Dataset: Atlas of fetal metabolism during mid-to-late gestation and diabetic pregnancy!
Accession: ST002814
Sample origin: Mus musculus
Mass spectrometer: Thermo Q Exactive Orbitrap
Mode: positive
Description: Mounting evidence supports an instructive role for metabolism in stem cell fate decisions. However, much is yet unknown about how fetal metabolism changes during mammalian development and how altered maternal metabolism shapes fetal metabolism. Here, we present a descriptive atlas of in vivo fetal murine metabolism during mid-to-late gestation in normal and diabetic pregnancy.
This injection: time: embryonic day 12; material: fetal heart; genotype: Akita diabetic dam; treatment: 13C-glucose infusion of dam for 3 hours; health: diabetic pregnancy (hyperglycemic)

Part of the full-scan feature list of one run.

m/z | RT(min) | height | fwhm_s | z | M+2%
354.035 | 22.95 | 1.4e4 | 178 | - | -
362.022 | 22.95 | 1.3e4 | 37 | - | -
270.279 | 22.95 | 1.2e4 | 13 | - | -
297.289 | 22.95 | 1.1e4 | 30 | - | -
331.201 | 22.95 | 1.0e4 | 20 | - | -
146.117 | 22.95 | 1.0e4 | 137 | - | -
229.179 | 22.95 | 9.8e3 | 13 | - | -
166.122 | 22.95 | 7.9e3 | 30 | - | -
234.038 | 22.95 | 7.3e3 | 30 | - | -
256.263 | 23.01 | 1.2e5 | 16 | 1 | -
249.195 | 23.01 | 1.0e5 | 20 | 1 | -
181.133 | 23.01 | 7.0e4 | 20 | - | -
112.087 | 23.01 | 6.6e4 | 76 | - | -
236.073 | 23.01 | 6.2e4 | 30 | - | -
212.011 | 23.01 | 4.9e4 | 75 | - | -
172.169 | 23.01 | 4.8e4 | 23 | - | -
151.086 | 23.01 | 3.5e4 | 26 | - | -
212.175 | 23.01 | 3.5e4 | 103 | - | -
188.957 | 23.01 | 3.1e4 | 24 | - | -
242.247 | 23.01 | 2.9e4 | 16 | - | -
190.957 | 23.01 | 2.6e4 | 24 | - | -
284.294 | 23.01 | 2.1e4 | 20 | - | -
165.102 | 23.01 | 2.0e4 | 23 | - | -
226.122 | 23.01 | 1.8e4 | 17 | - | -
433.356 | 23.01 | 1.6e4 | 20 | - | -
194.154 | 23.01 | 1.6e4 | 27 | - | -
225.195 | 23.01 | 1.5e4 | 23 | - | -
230.117 | 23.01 | 1.5e4 | 27 | - | -
162.091 | 23.01 | 1.3e4 | 24 | - | -
154.122 | 23.01 | 1.1e4 | 27 | - | -
369.383 | 23.01 | 8.9e3 | 20 | - | -
171.089 | 23.01 | 7.5e3 | 28 | - | -
164.107 | 23.01 | 7.3e3 | 17 | - | -
169.133 | 23.06 | 7.1e4 | 27 | - | -
236.200 | 23.06 | 1.6e4 | 17 | - | -
261.195 | 23.06 | 1.0e4 | 14 | - | -
179.117 | 23.06 | 8.8e3 | 38 | - | -
145.985 | 23.06 | 8.2e3 | 81 | - | -
164.970 | 23.06 | 7.2e3 | 139 | - | -
220.133 | 23.12 | 1.0e5 | 20 | 1 | -
202.122 | 23.12 | 9.0e4 | 17 | - | -
158.096 | 23.12 | 2.8e4 | 20 | - | -
181.170 | 23.12 | 2.1e4 | 17 | - | -
195.185 | 23.12 | 1.7e4 | 14 | - | -
614.570 | 23.12 | 1.1e4 | 31 | - | -
313.320 | 23.12 | 1.0e4 | 21 | - | -
139.123 | 23.12 | 8.5e3 | 17 | - | -
250.191 | 23.12 | 8.4e3 | 14 | - | -
221.073 | 23.12 | 7.7e3 | 14 | - | -
246.242 | 23.17 | 2.5e5 | 17 | 1 | -
274.273 | 23.17 | 1.5e5 | 17 | 1 | -
218.211 | 23.17 | 6.6e4 | 21 | - | -
226.159 | 23.17 | 2.0e4 | 14 | - | -
195.113 | 23.17 | 1.7e4 | 31 | - | -
144.081 | 23.17 | 1.5e4 | 17 | - | -
230.916 | 23.17 | 1.3e4 | 103 | - | -
198.091 | 23.17 | 9.8e3 | 14 | - | -
219.149 | 23.17 | 7.5e3 | 64 | - | -
171.120 | 23.17 | 5.7e3 | 57 | - | -
122.060 | 23.24 | 4.6e4 | 28 | - | -
138.066 | 23.24 | 1.7e4 | 49 | - | -
184.169 | 23.29 | 1.8e4 | 38 | - | -
198.055 | 23.29 | 9.0e3 | 15 | - | -
85.051 | 23.29 | 4.7e3 | 68 | - | -
210.930 | 23.35 | 8.0e3 | 129 | - | -
147.055 | 23.35 | 7.0e3 | 21 | - | -
442.003 | 23.35 | 4.4e3 | 47 | - | -
180.981 | 23.42 | 1.3e4 | 143 | - | -
224.907 | 23.42 | 4.8e3 | 79 | - | -
178.986 | 23.53 | 3.7e4 | 160 | - | -
208.934 | 23.53 | 2.1e4 | 135 | - | -
223.168 | 23.53 | 3.7e3 | 54 | - | -
200.968 | 23.59 | 2.5e4 | 157 | - | -
298.346 | 23.59 | 7.1e3 | 46 | - | -
222.949 | 23.59 | 4.2e3 | 57 | - | -
322.909 | 23.59 | 3.7e3 | 32 | - | -
371.028 | 23.65 | 1.5e4 | 167 | - | -
196.012 | 23.65 | 1.3e4 | 129 | - | -
270.314 | 23.65 | 1.1e4 | 43 | - | -
181.997 | 23.65 | 8.4e3 | 104 | - | -
373.024 | 23.65 | 6.4e3 | 147 | - | -
249.960 | 23.65 | 6.3e3 | 93 | - | -
420.021 | 23.65 | 6.0e3 | 147 | - | -
212.024 | 23.65 | 5.1e3 | 133 | - | -
198.149 | 23.65 | 4.9e3 | 164 | - | -
257.061 | 23.65 | 4.7e3 | 72 | - | -
147.112 | 23.65 | 4.7e3 | 50 | - | -
528.497 | 23.65 | 4.6e3 | 61 | - | -
157.133 | 23.65 | 4.4e3 | 29 | - | -
224.091 | 23.65 | 4.3e3 | 64 | - | -
201.148 | 23.65 | 3.9e3 | 54 | - | -
296.257 | 23.65 | 3.8e3 | 68 | - | -
214.983 | 23.71 | 1.9e4 | 160 | - | -
241.216 | 23.71 | 3.8e3 | 108 | - | -
183.017 | 23.71 | 3.4e3 | 40 | - | -
242.283 | 23.77 | 2.4e4 | 54 | 1 | -
209.012 | 23.77 | 4.9e3 | 93 | - | -
214.252 | 23.83 | 2.0e4 | 64 | - | -
186.952 | 23.83 | 1.4e4 | 163 | - | -
207.017 | 23.83 | 1.2e4 | 157 | - | -
